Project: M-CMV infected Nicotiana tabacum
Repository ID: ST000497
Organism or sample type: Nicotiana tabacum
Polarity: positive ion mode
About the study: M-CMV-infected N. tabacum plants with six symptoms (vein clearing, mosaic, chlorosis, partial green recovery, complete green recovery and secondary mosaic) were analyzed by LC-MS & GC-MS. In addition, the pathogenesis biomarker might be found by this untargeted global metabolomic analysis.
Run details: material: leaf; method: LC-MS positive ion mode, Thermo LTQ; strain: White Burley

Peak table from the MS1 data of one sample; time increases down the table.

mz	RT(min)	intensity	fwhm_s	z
437.0	0.60	2.8e4	3	-
189.0	0.60	2.3e4	11	-
325.1	0.60	2.1e4	2	-
451.0	0.60	2.0e4	4	-
607.0	0.60	1.9e4	3	-
353.1	0.60	1.6e4	2	-
621.0	0.60	1.5e4	9	-
298.9	0.60	1.5e4	5	-
734.8	0.60	1.5e4	3	-
945.0	0.60	1.3e4	5	-
902.6	0.60	1.2e4	4	-
722.9	0.60	9.4e3	4	-
520.8	0.61	4.8e4	2	1
572.8	0.61	4.0e4	3	-
337.0	0.61	3.3e4	2	-
602.7	0.61	3.3e4	2	1
686.7	0.61	2.7e4	2	-
604.8	0.61	2.5e4	2	1
388.9	0.61	2.2e4	1	-
253.1	0.61	2.1e4	4	-
772.7	0.61	1.9e4	2	-
770.8	0.61	1.7e4	2	-
690.8	0.61	1.6e4	3	-
856.7	0.61	1.3e4	4	-
588.8	0.61	1.3e4	2	-
821.7	0.61	1.0e4	4	-
409.0	0.61	1.0e4	2	-
971.8	0.61	1.0e4	5	-
907.5	0.61	9.5e3	2	-
339.1	0.61	9.2e3	2	-
574.8	0.62	4.8e4	1	1
658.7	0.62	3.6e4	2	-
742.5	0.62	3.1e4	2	-
420.9	0.62	2.3e4	2	-
504.9	0.62	2.1e4	3	1
826.7	0.62	2.0e4	2	-
756.5	0.62	1.9e4	5	-
672.7	0.62	1.9e4	4	-
854.7	0.62	1.5e4	4	1
726.8	0.62	1.3e4	5	-
641.0	0.62	1.2e4	3	-
941.4	0.62	1.2e4	4	-
973.9	0.62	1.0e4	4	-
422.8	0.62	9.2e3	2	-
740.5	0.62	4.7e4	2	-
625.9	0.62	2.2e4	4	-
937.6	0.62	1.7e4	3	-
810.6	0.62	1.6e4	1	-
824.6	0.62	1.6e4	5	-
910.6	0.62	1.4e4	3	-
724.6	0.62	1.3e4	3	-
762.6	0.62	1.2e4	3	-
808.5	0.62	1.1e4	5	-
947.6	0.62	1.1e4	4	-
880.5	0.63	5.2e4	2	1
632.9	0.63	4.5e4	3	-
694.6	0.63	4.1e4	2	1
634.8	0.63	3.2e4	2	-
778.5	0.63	3.2e4	2	-
444.9	0.63	2.7e4	2	-
550.8	0.63	2.7e4	1	-
964.5	0.63	2.7e4	2	1
612.7	0.63	2.6e4	2	-
780.6	0.63	2.6e4	2	-
862.4	0.63	2.5e4	2	-
802.6	0.63	2.4e4	2	-
670.6	0.63	2.2e4	4	-
838.5	0.63	2.0e4	3	-
678.7	0.63	1.7e4	1	-
967.5	0.63	1.4e4	5	-
924.5	0.63	1.4e4	2	1
864.0	0.63	1.0e4	3	-
674.8	0.63	9.2e3	4	-
191.0	0.63	5.5e4	3	-
548.8	0.63	5.4e4	1	-
878.5	0.63	5.1e4	2	1
630.7	0.63	4.8e4	2	-
297.0	0.63	4.3e4	2	-
800.5	0.63	4.3e4	2	-
528.9	0.63	4.1e4	3	-
718.6	0.63	4.0e4	2	-
213.1	0.63	3.8e4	2	-
962.4	0.63	3.5e4	2	1
798.5	0.63	3.1e4	2	1
295.0	0.63	2.8e4	3	-
510.8	0.63	2.6e4	2	-
378.8	0.63	2.5e4	2	-
886.6	0.63	2.4e4	2	-
864.6	0.63	2.2e4	2	-
360.9	0.63	2.2e4	2	-
998.4	0.63	2.1e4	2	-
913.7	0.63	2.1e4	2	-
970.6	0.63	2.0e4	1	-
755.6	0.63	2.0e4	3	-
968.6	0.63	1.9e4	2	-
466.9	0.63	1.8e4	2	-
840.5	0.63	1.5e4	2	-
790.6	0.63	1.5e4	3	-
922.5	0.63	1.3e4	4	-
877.8	0.63	1.2e4	3	-
888.2	0.63	1.2e4	2	-
578.8	0.63	1.2e4	2	-
720.8	0.63	1.2e4	3	-
972.5	0.63	1.0e4	3	-
875.5	0.63	1.0e4	2	1
586.7	0.63	1.0e4	1	-
589.6	0.63	1.0e4	2	-
215.1	0.63	9.8e3	4	-
959.6	0.63	9.7e3	3	-
843.6	0.63	9.4e3	4	-
831.9	0.63	9.1e3	4	-
448.9	0.64	4.6e4	2	-
616.8	0.64	4.6e4	2	-
702.6	0.64	4.5e4	2	-
219.2	0.64	4.2e4	2	-
258.9	0.64	3.1e4	2	-
786.6	0.64	3.0e4	2	1
784.6	0.64	2.8e4	2	-
343.0	0.64	2.8e4	2	1
700.7	0.64	2.7e4	3	1
752.8	0.64	2.5e4	2	1
668.3	0.64	2.5e4	3	-
869.8	0.64	2.4e4	2	-
788.7	0.64	2.4e4	4	1
870.7	0.64	2.3e4	2	1
956.2	0.64	2.2e4	2	-
954.6	0.64	2.1e4	2	-
868.6	0.64	2.0e4	2	-
622.8	0.64	2.0e4	3	-
952.6	0.64	2.0e4	2	-
705.0	0.64	2.0e4	1	-
600.9	0.64	1.9e4	2	1
619.6	0.64	1.9e4	2	-
754.7	0.64	1.9e4	2	-
706.5	0.64	1.8e4	2	1
768.3	0.64	1.8e4	3	-
538.8	0.64	1.7e4	2	-
708.7	0.64	1.7e4	1	-
871.6	0.64	1.7e4	4	-
872.5	0.64	1.6e4	3	-
700.1	0.64	1.6e4	3	-
792.6	0.64	1.5e4	3	-
960.5	0.64	1.5e4	3	-
832.7	0.64	1.5e4	4	1
941.8	0.64	1.4e4	2	-
993.6	0.64	1.4e4	2	-
829.4	0.64	1.4e4	3	1
827.6	0.64	1.4e4	2	-
912.7	0.64	1.4e4	3	-
932.7	0.64	1.4e4	4	1
852.7	0.64	1.3e4	4	-
909.6	0.64	1.3e4	2	-
624.7	0.64	1.2e4	3	-
920.5	0.64	1.2e4	5	-
950.7	0.64	1.2e4	2	1
594.0	0.64	1.2e4	2	-
325.4	0.64	1.1e4	2	-
926.5	0.64	1.1e4	3	1
982.7	0.64	1.1e4	3	-
812.6	0.64	9.8e3	4	-
888.6	0.64	9.7e3	4	-
911.7	0.64	9.6e3	5	-
917.3	0.64	9.6e3	2	-
530.8	0.64	9.4e3	2	-
777.8	0.64	9.1e3	4	-
114.8	0.65	5.1e4	1	-
534.9	0.65	4.3e4	2	-
385.0	0.65	3.4e4	2	-
686.8	0.65	2.8e4	2	-
730.8	0.65	2.5e4	3	-
573.9	0.65	2.4e4	8	-
608.8	0.65	2.3e4	2	-
211.1	0.65	2.3e4	3	-
301.2	0.65	2.1e4	2	-
606.7	0.65	1.7e4	2	-
850.5	0.65	1.7e4	1	-
516.7	0.65	1.7e4	2	-
264.4	0.65	1.6e4	3	-
685.1	0.65	1.6e4	3	-
596.3	0.65	1.6e4	2	-
577.9	0.65	1.6e4	2	-
568.0	0.65	1.5e4	2	1
759.7	0.65	1.5e4	4	-
940.5	0.65	1.5e4	2	-
729.6	0.65	1.5e4	3	-
611.8	0.65	1.5e4	2	-
624.1	0.65	1.4e4	2	-
577.0	0.65	1.4e4	2	-
680.9	0.65	1.4e4	3	-
584.1	0.65	1.4e4	2	-
860.6	0.65	1.3e4	2	-
822.4	0.65	1.3e4	3	1
273.0	0.65	1.3e4	2	-
774.8	0.65	1.3e4	8	-
501.9	0.65	1.2e4	2	-
775.9	0.65	1.2e4	2	-
678.0	0.65	1.2e4	10	-
889.5	0.65	1.2e4	4	-
644.0	0.65	1.2e4	3	-
662.8	0.65	1.2e4	3	-
565.9	0.65	1.1e4	2	-
682.1	0.65	1.1e4	3	-
644.8	0.65	1.1e4	3	-
806.1	0.65	1.0e4	4	-
671.6	0.65	1.0e4	4	-
428.9	0.65	1.0e4	3	-
991.4	0.65	9.6e3	3	-
520.2	0.65	9.6e3	2	-
266.2	0.65	9.4e3	6	-
222.1	0.65	3.2e4	1	-
173.1	0.65	3.0e4	1	-
223.1	0.65	2.6e4	2	-
265.1	0.65	2.3e4	1	-
368.9	0.65	2.3e4	2	-
342.3	0.65	2.3e4	2	-
156.1	0.65	1.9e4	2	-
354.9	0.65	1.7e4	1	-
506.9	0.65	1.6e4	2	-
664.5	0.65	1.6e4	2	1
144.1	0.65	1.5e4	2	-
835.0	0.65	1.3e4	7	-
779.8	0.65	1.3e4	3	-
820.7	0.65	1.3e4	2	-
915.7	0.65	1.2e4	4	-
294.0	0.66	3.4e4	3	-
305.3	0.66	2.2e4	2	-
267.1	0.66	2.0e4	3	-
277.1	0.67	3.3e4	2	-
130.0	0.67	2.9e4	2	-
307.1	0.67	4.7e4	2	-
320.2	0.67	1.2e4	3	-
291.0	0.68	5.0e4	1	-
89.0	0.68	3.2e4	8	-
295.0	0.68	2.2e4	3	-
306.3	0.68	1.8e4	2	-
333.4	0.68	1.7e4	2	-
337.4	0.68	1.0e4	3	-
201.3	0.69	5.1e4	3	-
335.0	0.69	5.0e4	3	1
338.3	0.69	4.3e4	2	-
332.2	0.69	4.1e4	3	-
350.2	0.69	3.0e4	3	1
285.1	0.69	2.6e4	4	-
349.4	0.69	1.8e4	3	-
268.2	0.69	1.5e4	4	-
284.0	0.69	1.3e4	2	-
86.0	0.69	1.3e4	2	-
300.1	0.69	9.7e3	3	-
151.1	0.69	3.8e4	13	-
97.0	0.69	2.5e4	3	-
141.1	0.69	1.7e4	2	-
334.2	0.69	1.4e4	4	-
296.1	0.69	1.0e4	2	-
328.0	0.69	9.2e3	3	-
114.1	0.70	5.0e4	2	-
325.1	0.70	4.9e4	2	-
194.9	0.70	3.6e4	3	-
85.0	0.70	2.9e4	3	-
331.5	0.70	2.0e4	3	-
248.2	0.70	1.4e4	3	-
367.4	0.70	1.1e4	3	-
258.2	0.70	1.0e4	4	-
177.1	0.71	5.5e4	3	1
249.1	0.71	2.6e4	4	-
278.4	0.71	2.5e4	4	-
220.1	0.71	1.9e4	3	-
214.1	0.71	1.2e4	4	-
250.2	0.71	9.6e3	3	-
100.0	0.71	4.1e4	2	-
247.1	0.71	3.8e4	3	-
192.1	0.71	3.8e4	3	-
127.1	0.71	3.6e4	5	-
261.0	0.71	3.5e4	3	1
256.1	0.71	2.2e4	2	1
174.2	0.71	1.1e4	2	-
276.3	0.71	9.5e3	2	-
222.1	0.72	3.9e4	2	-
146.1	0.72	3.4e4	3	-
99.0	0.72	3.2e4	9	-
246.4	0.72	2.5e4	4	-
159.1	0.72	2.0e4	4	-
235.1	0.72	1.7e4	4	-
292.2	0.72	1.1e4	2	-
161.1	0.73	3.8e4	2	-
218.1	0.73	1.2e4	3	-
326.1	0.73	1.0e4	4	-
560.2	0.73	9.8e3	2	-
132.1	0.73	3.9e4	2	-
360.2	0.73	3.2e4	5	1
111.0	0.73	2.0e4	4	-
125.0	0.73	1.7e4	6	-
110.1	0.73	1.7e4	4	-
108.1	0.73	1.1e4	9	-
455.2	0.74	1.4e4	3	1
394.1	0.74	1.3e4	3	-
231.1	0.75	5.5e4	2	1
234.2	0.75	2.2e4	2	-
532.2	0.75	1.5e4	2	1
308.0	0.75	3.5e4	2	-
291.1	0.75	2.1e4	3	-
515.1	0.75	1.5e4	3	-
251.2	0.75	1.2e4	2	-
340.1	0.75	1.2e4	2	-
230.5	0.76	1.2e4	3	-
255.1	0.77	2.7e4	3	-
277.3	0.77	1.5e4	8	-
369.5	0.77	1.4e4	2	-
244.2	0.78	1.2e4	4	-
228.1	0.79	2.2e4	8	-
224.3	0.79	2.8e4	3	-
184.1	0.80	5.5e4	3	-
401.5	0.80	2.6e4	2	1
215.1	0.80	1.5e4	3	-
238.1	0.80	1.2e4	2	-
143.1	0.81	1.9e4	27	-
240.2	0.81	1.5e4	2	-
365.3	0.81	2.1e4	3	-
396.1	0.81	1.6e4	4	1
836.0	0.81	1.4e4	2	1
261.1	0.81	1.2e4	3	-
702.9	0.82	4.6e4	3	1
738.0	0.82	3.8e4	2	1
783.0	0.82	3.4e4	2	1
522.1	0.82	3.3e4	2	1
701.0	0.82	2.4e4	2	-
269.2	0.82	1.5e4	2	-
342.2	0.82	1.3e4	2	-
145.1	0.83	5.4e4	2	-
343.1	0.83	2.8e4	2	-
684.4	0.83	1.5e4	2	1
289.2	0.83	9.4e3	2	-
179.2	0.84	3.5e4	2	-
218.2	0.84	1.3e4	2	-
440.9	0.84	1.3e4	4	-
445.1	0.84	1.1e4	5	-
101.0	0.85	4.3e4	27	-
264.2	0.85	2.7e4	2	1
306.2	0.85	1.2e4	2	-
138.1	0.86	2.2e4	2	-
380.0	0.86	1.3e4	4	-
190.1	0.86	3.9e4	3	-
182.1	0.86	3.1e4	5	-
206.2	0.87	3.2e4	4	-
248.0	0.87	3.0e4	3	-
436.8	0.87	2.4e4	3	-
249.1	0.87	1.8e4	3	-
228.1	0.87	1.3e4	3	-
240.1	0.87	1.1e4	4	-
422.0	0.87	1.0e4	3	1
162.1	0.88	2.0e4	3	-
293.2	0.88	1.6e4	3	-
214.2	0.88	9.3e3	2	-
157.0	0.88	3.5e4	4	-
245.2	0.88	2.8e4	2	-
203.1	0.88	2.6e4	3	-
405.1	0.88	1.8e4	4	1
236.2	0.88	1.4e4	2	-
320.1	0.88	1.2e4	4	-
419.9	0.88	1.2e4	4	1
178.0	0.88	1.2e4	2	-
166.9	0.89	5.2e4	4	-
246.3	0.89	2.6e4	3	-
192.1	0.89	1.6e4	5	-
369.0	0.90	4.3e4	2	1
209.0	0.90	2.5e4	3	-
271.0	0.90	2.5e4	2	-
610.2	0.91	1.2e4	3	-
414.1	0.92	1.1e4	3	-
88.0	0.93	2.1e4	15	-
624.0	0.93	9.1e3	3	1
303.1	0.93	1.9e4	2	-
341.2	0.94	4.0e4	2	1
212.1	0.94	2.5e4	2	-
395.2	0.94	2.9e4	2	-
488.2	0.94	1.1e4	2	1
396.0	0.95	2.5e4	2	1
235.1	0.95	1.8e4	2	-
515.4	0.96	2.5e4	2	1
191.0	0.96	1.7e4	2	-
234.1	0.96	1.5e4	10	-
400.2	0.96	1.3e4	3	1
684.2	0.96	1.2e4	2	-
233.1	0.97	1.7e4	2	-
400.1	0.97	1.3e4	4	1
300.1	0.97	2.9e4	3	1
91.0	0.97	2.9e4	31	-
162.2	0.97	1.2e4	8	-
208.1	0.98	2.3e4	4	-
484.3	0.98	1.6e4	2	1
174.1	0.99	2.9e4	4	-
217.2	1.00	2.7e4	3	-
86.0	1.00	1.3e4	2	-
346.2	1.00	1.2e4	4	1
345.9	1.00	2.1e4	3	1
188.0	1.00	1.3e4	6	-
219.2	1.01	4.9e4	4	-
295.1	1.01	9.8e3	3	-
192.1	1.03	5.2e4	2	1
189.1	1.03	2.0e4	3	-
194.1	1.03	3.1e4	2	-
